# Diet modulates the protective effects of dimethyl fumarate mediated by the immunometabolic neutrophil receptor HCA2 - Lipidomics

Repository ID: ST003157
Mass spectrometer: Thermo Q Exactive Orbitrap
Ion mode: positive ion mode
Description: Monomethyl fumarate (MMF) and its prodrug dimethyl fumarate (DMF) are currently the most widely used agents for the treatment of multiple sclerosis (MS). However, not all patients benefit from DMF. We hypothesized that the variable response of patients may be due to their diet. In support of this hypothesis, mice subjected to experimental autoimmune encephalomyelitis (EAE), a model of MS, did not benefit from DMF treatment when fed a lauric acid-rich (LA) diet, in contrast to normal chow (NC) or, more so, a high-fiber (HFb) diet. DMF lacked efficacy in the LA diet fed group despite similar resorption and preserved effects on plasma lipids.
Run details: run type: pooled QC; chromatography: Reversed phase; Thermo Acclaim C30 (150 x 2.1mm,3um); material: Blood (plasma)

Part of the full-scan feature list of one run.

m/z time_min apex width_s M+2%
827.629 15.11 2.2e5 13 -
822.633 15.17 4.1e6 19 -
641.587 15.17 3.6e6 13 -
804.587 15.17 2.3e6 13 -
826.568 15.17 1.2e6 13 -
1455.257 15.17 6.1e5 19 -
867.609 15.17 5.7e5 16 55
787.731 15.17 5.7e5 19 -
601.515 15.17 3.7e5 9 -
855.671 15.17 3.3e5 16 -
962.544 15.17 3.1e5 12 -
1027.626 15.17 2.6e5 13 -
652.624 15.17 2.3e5 12 -
630.619 15.22 1.2e7 14 9
1619.327 15.22 6.8e6 8 60
668.596 15.22 4.6e6 14 9
892.680 15.22 4.0e6 16 19
1642.339 15.22 3.8e6 8 54
659.522 15.22 2.5e6 22 11
839.699 15.22 2.2e6 19 10
628.603 15.22 2.2e6 14 -
612.608 15.22 1.6e6 10 -
1648.306 15.22 1.4e6 10 84
646.613 15.22 1.1e6 12 -
1633.305 15.22 8.7e5 32 -
648.629 15.22 8.1e5 10 -
914.661 15.22 7.6e5 16 -
861.685 15.22 5.8e5 17 -
1012.736 15.22 5.5e5 8 -
1688.316 15.22 4.2e5 8 -
1470.197 15.22 4.0e5 8 -
862.673 15.22 3.1e5 24 -
1149.591 15.22 2.9e5 20 -
833.585 15.22 2.8e5 17 -
811.686 15.26 1.0e7 10 -
680.583 15.26 1.7e6 15 12
669.543 15.26 1.6e6 14 -
900.651 15.26 9.7e5 10 -
890.622 15.26 4.7e5 19 -
774.602 15.26 4.1e5 12 -
1495.211 15.26 3.9e5 7 -
988.736 15.26 3.0e5 9 -
974.607 15.26 2.7e5 22 -
1037.630 15.26 2.5e5 9 -
685.538 15.31 3.1e6 15 -
1195.842 15.31 5.9e5 12 -
1217.824 15.31 5.3e5 12 -
519.441 15.31 4.2e5 9 -
701.513 15.31 2.5e5 12 -
996.744 15.34 1.8e6 11 24
1018.725 15.37 3.0e5 8 -
920.709 15.37 2.3e5 13 -
758.607 15.42 7.0e6 13 11
529.462 15.42 4.7e6 12 8
671.523 15.42 3.1e6 10 11
666.568 15.42 2.3e6 10 10
617.588 15.42 2.2e6 13 11
806.611 15.42 1.8e6 13 -
780.589 15.42 1.5e6 13 -
569.455 15.42 1.3e6 10 -
545.457 15.42 8.4e5 10 -
802.572 15.42 8.1e5 13 -
473.399 15.42 6.0e5 13 -
546.463 15.42 5.2e5 10 -
1594.323 15.42 4.7e5 10 -
555.582 15.42 4.5e5 12 -
828.587 15.42 4.1e5 15 -
870.558 15.42 3.4e5 13 -
938.547 15.42 2.3e5 13 -
766.657 15.45 1.3e7 11 14
784.668 15.45 1.0e7 11 16
604.603 15.45 5.8e6 11 11
970.727 15.45 3.0e6 13 22
1590.311 15.45 1.3e6 11 54
642.581 15.45 1.1e6 11 -
586.593 15.45 9.9e5 11 -
874.632 15.45 5.7e5 11 -
992.709 15.45 4.9e5 11 -
602.588 15.45 4.3e5 11 -
622.614 15.45 3.7e5 15 -
1010.612 15.45 3.0e5 11 -
620.598 15.45 2.6e5 11 -
864.607 15.45 2.2e5 15 -
866.664 15.50 6.6e6 15 -
868.679 15.50 4.3e6 22 14
850.669 15.50 3.2e6 21 -
888.646 15.50 1.1e6 15 -
654.640 15.50 1.1e6 11 -
695.559 15.50 6.8e5 13 -
890.662 15.50 6.7e5 18 -
872.651 15.50 5.9e5 16 -
669.621 15.50 4.3e5 13 -
1175.608 15.50 3.2e5 18 -
820.621 15.50 2.7e5 17 -
956.634 15.50 2.3e5 15 -
690.604 15.50 2.2e5 11 -
906.261 15.55 4.8e6 11 78
903.656 15.55 2.8e6 16 -
971.644 15.55 9.4e5 18 -
1039.631 15.55 7.1e5 16 30
1107.619 15.55 4.6e5 18 45
813.766 15.55 4.1e5 16 -
631.528 15.55 3.5e5 14 -
893.626 15.55 3.5e5 16 -
813.751 15.55 2.3e5 17 -
961.614 15.55 2.1e5 23 -
647.521 15.60 1.4e6 13 12
642.567 15.60 6.1e5 7 -
864.686 15.60 4.6e5 20 -
828.673 15.60 2.5e5 13 -
900.686 15.63 4.9e5 17 -
758.643 15.63 2.7e5 37 -
935.733 15.66 1.3e6 12 24
711.555 15.66 3.5e5 12 -
685.438 15.66 3.0e5 20 -
1079.900 15.66 2.3e5 7 -
1498.940 15.68 9.8e5 12 35
1520.921 15.68 4.9e5 12 42
1515.967 15.68 4.0e5 12 36
618.580 15.68 3.8e5 10 -
794.608 15.68 2.6e5 12 -
750.409 15.72 4.6e5 17 48
988.739 15.72 2.1e5 9 -
842.665 15.75 7.0e6 18 15
827.703 15.75 6.3e6 16 15
688.623 15.75 2.9e6 15 12
666.641 15.75 2.4e6 13 13
808.623 15.75 1.4e6 22 -
972.745 15.75 1.3e6 11 23
593.600 15.75 1.2e6 11 -
864.647 15.75 9.4e5 22 -
615.581 15.75 7.0e5 11 -
946.729 15.75 5.8e5 11 -
917.673 15.75 3.8e5 29 -
648.630 15.75 3.8e5 17 -
830.605 15.75 3.0e5 22 -
667.605 15.75 2.2e5 15 -
789.686 15.79 2.9e6 15 13
832.666 15.79 1.6e6 11 -
849.685 15.79 1.4e6 18 -
784.624 15.79 1.0e6 15 -
811.667 15.79 6.4e5 20 -
752.621 15.79 4.8e5 11 -
992.764 15.79 4.5e5 11 -
792.672 15.79 4.2e5 13 18
810.686 15.79 3.7e5 11 -
932.635 15.79 3.2e5 18 -
756.616 15.79 3.1e5 9 -
1014.747 15.79 3.1e5 13 -
630.620 15.79 2.5e5 17 -
643.604 15.79 2.4e5 15 -
656.597 15.83 1.2e6 11 10
616.605 15.83 4.6e5 13 -
858.639 15.83 3.5e5 13 -
634.615 15.83 3.3e5 9 -
796.668 15.83 2.6e5 13 -
650.646 15.83 2.3e5 11 -
841.720 15.83 2.2e5 15 -
619.603 15.87 4.5e5 13 -
727.484 15.87 2.7e5 26 -
662.607 15.90 3.4e6 11 11
669.544 15.90 2.9e5 13 -
640.625 15.93 3.2e6 11 10
622.614 15.93 6.0e5 11 26
705.502 15.93 4.7e5 30 -
894.699 15.93 3.7e5 23 27
840.683 15.93 3.7e5 21 -
833.710 15.96 2.5e6 12 14
684.650 15.96 1.4e6 12 11
846.705 15.96 1.3e6 10 13
902.701 15.96 1.1e6 16 -
746.607 15.96 1.0e6 18 -
804.649 15.96 8.8e5 16 -
874.668 15.96 8.0e5 22 -
855.693 15.96 7.5e5 13 14
1463.285 15.96 5.8e5 10 -
733.595 15.96 5.1e5 12 -
821.667 15.96 4.9e5 10 -
808.663 15.96 4.5e5 12 -
782.607 15.96 4.3e5 12 -
780.672 15.96 3.8e5 12 -
677.548 15.96 3.4e5 10 -
924.683 15.96 3.2e5 14 -
891.654 16.02 6.9e6 14 14
959.642 16.02 2.2e6 16 17
1027.630 16.02 1.4e6 16 20
1624.344 16.02 1.3e6 10 58
1095.618 16.02 1.0e6 16 21
839.638 16.02 9.3e5 12 14
881.625 16.02 8.0e5 16 50
908.644 16.02 7.1e5 15 14
630.580 16.02 6.1e5 15 -
905.670 16.02 5.9e5 16 -
1163.605 16.02 5.8e5 18 22
949.612 16.02 4.3e5 16 42
1041.646 16.02 4.1e5 16 -
764.592 16.02 4.0e5 12 -
1603.366 16.02 3.8e5 8 -
996.741 16.02 3.6e5 12 -
824.168 16.02 3.4e5 14 -
1017.600 16.02 3.3e5 16 46
590.587 16.02 3.3e5 15 -
1231.593 16.02 3.1e5 16 -
797.628 16.02 3.0e5 15 -
796.623 16.02 3.0e5 13 -
1224.007 16.02 2.8e5 10 -
976.631 16.02 2.3e5 16 -
948.742 16.06 7.1e5 11 -
964.737 16.06 4.9e5 11 -
973.657 16.06 4.1e5 16 18
1109.633 16.06 3.6e5 16 -
830.663 16.10 8.2e5 31 -
827.671 16.10 4.3e5 15 -
1085.587 16.10 2.4e5 18 56
860.651 16.10 2.2e5 18 -
1177.622 16.10 2.1e5 18 -
829.267 16.12 5.1e5 8 -
831.266 16.12 4.5e5 8 -
830.268 16.12 4.4e5 8 -
898.666 16.12 2.5e5 20 -
832.619 16.20 7.3e5 27 -
889.689 16.20 5.9e5 10 -
854.600 16.20 4.1e5 19 -
810.637 16.23 2.8e6 12 11
915.705 16.23 1.3e6 29 -
737.569 16.23 1.1e6 11 -
669.618 16.23 5.8e5 15 -
600.607 16.23 4.8e5 8 -
875.712 16.23 4.8e5 10 -
910.752 16.23 3.0e5 22 -
780.670 16.27 7.5e6 11 14
798.681 16.27 6.3e6 13 15
618.617 16.27 3.1e6 13 12
830.705 16.27 2.3e6 11 16
1258.074 16.27 1.8e6 9 42
668.652 16.27 1.6e6 11 14
834.635 16.27 1.6e6 16 -
876.682 16.27 1.5e6 29 -
784.620 16.27 1.4e6 11 -
671.557 16.27 1.3e6 9 -
1310.102 16.27 1.3e6 9 52
619.526 16.27 9.7e5 9 -
732.614 16.27 7.6e5 11 -
666.601 16.27 6.4e5 14 -
888.646 16.27 3.9e5 8 -
579.532 16.27 3.9e5 14 -
650.645 16.27 3.7e5 14 -
856.617 16.27 3.1e5 16 -
909.714 16.27 3.0e5 14 -
429.372 16.27 3.0e5 24 -
772.619 16.27 2.9e5 10 -
1459.208 16.31 1.9e6 9 48
758.604 16.31 1.9e6 12 -
850.665 16.31 1.4e6 49 -
645.543 16.31 1.0e6 19 -
631.563 16.31 9.7e5 11 -
880.673 16.31 9.0e5 12 -
616.602 16.31 5.1e5 11 -
780.587 16.31 4.0e5 12 -
685.551 16.31 2.2e5 78 -
636.628 16.31 2.2e5 14 -
1316.056 16.35 6.0e6 10 44
729.523 16.35 4.0e6 10 13
827.699 16.35 2.6e6 15 -
684.607 16.35 2.1e6 21 16
698.601 16.35 2.0e6 15 -
1284.089 16.35 2.0e6 12 43
697.606 16.35 1.7e6 15 -
1301.247 16.35 1.4e6 10 -
865.498 16.35 1.1e6 13 -
605.547 16.35 1.1e6 10 -
797.508 16.35 1.0e6 13 -
1368.069 16.35 9.0e5 10 -
933.486 16.35 8.6e5 13 -
1301.216 16.35 8.6e5 10 -
325.016 16.35 7.4e5 10 -
746.511 16.35 7.2e5 13 -
325.267 16.35 6.4e5 10 -
719.494 16.35 6.2e5 13 -
640.585 16.35 6.0e5 10 -
712.644 16.35 5.4e5 13 -
1300.291 16.35 5.2e5 10 -
664.454 16.35 4.5e5 17 -
1001.472 16.35 4.4e5 13 -
947.501 16.35 4.2e5 13 -
879.514 16.35 4.0e5 10 -
839.674 16.35 3.3e5 14 -
721.495 16.35 3.1e5 10 -
645.616 16.35 3.0e5 15 -
743.538 16.35 3.0e5 13 -
802.568 16.35 2.7e5 11 -
855.470 16.35 2.7e5 10 -
726.621 16.35 2.1e5 21 -
411.345 16.39 6.4e6 10 -
878.697 16.39 5.3e6 17 12
776.651 16.39 2.5e6 19 15
1242.077 16.39 8.2e5 15 35
786.635 16.39 6.7e5 12 -
900.679 16.39 5.6e5 17 -
661.583 16.39 5.3e5 15 -
998.757 16.39 5.1e5 17 -
654.638 16.39 3.4e5 10 -
789.655 16.39 2.7e5 19 -
1324.986 16.39 2.2e5 19 -
808.620 16.44 2.2e6 12 -
1216.064 16.44 1.8e6 10 36
980.278 16.44 1.5e6 10 78
576.534 16.44 1.3e6 10 -
603.531 16.44 6.0e5 14 -
913.688 16.44 5.8e5 21 -
830.602 16.44 5.6e5 10 -
1220.035 16.44 4.6e5 10 -
1321.145 16.44 4.3e5 8 -
908.733 16.44 3.9e5 11 -
798.636 16.44 3.1e5 24 -
852.588 16.44 3.0e5 10 -
580.602 16.44 2.9e5 10 -
802.666 16.49 8.2e6 20 14
1326.100 16.49 6.8e6 11 42
465.393 16.49 1.8e6 14 -
493.424 16.49 1.1e6 11 -
577.516 16.49 1.0e6 24 -
974.750 16.49 3.6e5 11 -
754.655 16.49 2.4e5 8 -
648.629 16.52 1.2e7 11 11
1309.159 16.52 1.1e7 11 42
612.607 16.52 2.8e6 11 10
836.650 16.52 1.2e6 19 -
824.646 16.52 8.2e5 25 -
1022.757 16.52 6.5e5 8 -
863.700 16.52 3.0e5 14 -
264.268 16.52 2.9e5 25 -
858.635 16.52 2.4e5 11 -
670.670 16.52 2.2e5 8 -
682.597 16.55 1.2e7 17 -
760.621 16.55 4.3e6 11 12
1335.175 16.55 3.6e6 17 37
495.440 16.55 2.7e6 11 6
1318.233 16.55 2.7e6 8 44
521.456 16.55 2.1e6 11 -
841.716 16.55 1.9e6 17 18
619.602 16.55 1.4e6 11 -
703.527 16.55 1.2e6 17 14
782.603 16.55 9.6e5 14 -
686.584 16.55 7.6e5 11 -
804.586 16.55 6.9e5 11 -
383.315 16.55 5.3e5 11 -
707.677 16.55 3.4e5 11 -
600.607 16.55 3.2e5 8 -
1225.139 16.55 3.0e5 8 -
738.599 16.55 2.9e5 8 -
724.620 16.55 2.2e5 8 -
1197.845 16.55 2.2e5 11 -
835.668 16.55 2.2e5 11 -
749.548 16.58 4.0e6 9 15
744.592 16.58 1.9e6 12 19
727.566 16.58 1.9e6 12 17
856.675 16.58 1.7e6 20 18
810.682 16.58 6.7e5 9 -
765.521 16.58 2.7e5 9 -
803.700 16.62 1.2e6 13 16
1352.116 16.62 6.9e5 17 55
708.613 16.67 1.2e7 14 13
852.683 16.67 6.9e6 20 -
654.639 16.67 4.1e6 11 -
854.697 16.67 3.4e6 20 -
676.621 16.67 2.9e6 11 -
519.440 16.67 2.6e6 9 -
870.694 16.67 2.3e6 18 16
491.409 16.67 1.6e6 9 -
729.543 16.67 1.4e6 9 -
1283.144 16.67 1.3e6 13 -
937.745 16.67 1.3e6 24 21
911.729 16.67 1.2e6 23 -
1000.772 16.67 6.5e5 9 -
636.628 16.67 6.5e5 9 -
784.620 16.67 5.6e5 14 -
644.595 16.72 1.4e7 12 10
604.602 16.72 8.7e6 12 10
622.613 16.72 3.9e6 12 11
810.638 16.72 2.2e6 12 -
874.666 16.72 1.1e6 18 -
586.591 16.72 1.0e6 12 -
1491.313 16.72 9.7e5 9 -
772.658 16.72 3.5e5 30 -
1485.301 16.72 3.3e5 16 -
892.674 16.72 3.2e5 12 -
660.567 16.72 3.1e5 9 -
758.626 16.72 2.7e5 12 -
932.790 16.72 2.6e5 28 -
884.734 16.72 2.6e5 21 -
1167.592 16.72 2.4e5 22 -
804.550 16.72 2.4e5 20 -
763.582 16.72 2.3e5 19 -
906.772 16.72 2.2e5 17 -
905.669 16.76 1.3e7 14 14
1652.373 16.76 5.9e6 11 59
1459.287 16.76 3.5e6 11 49
973.657 16.76 3.4e6 19 17
877.727 16.76 3.3e6 19 16
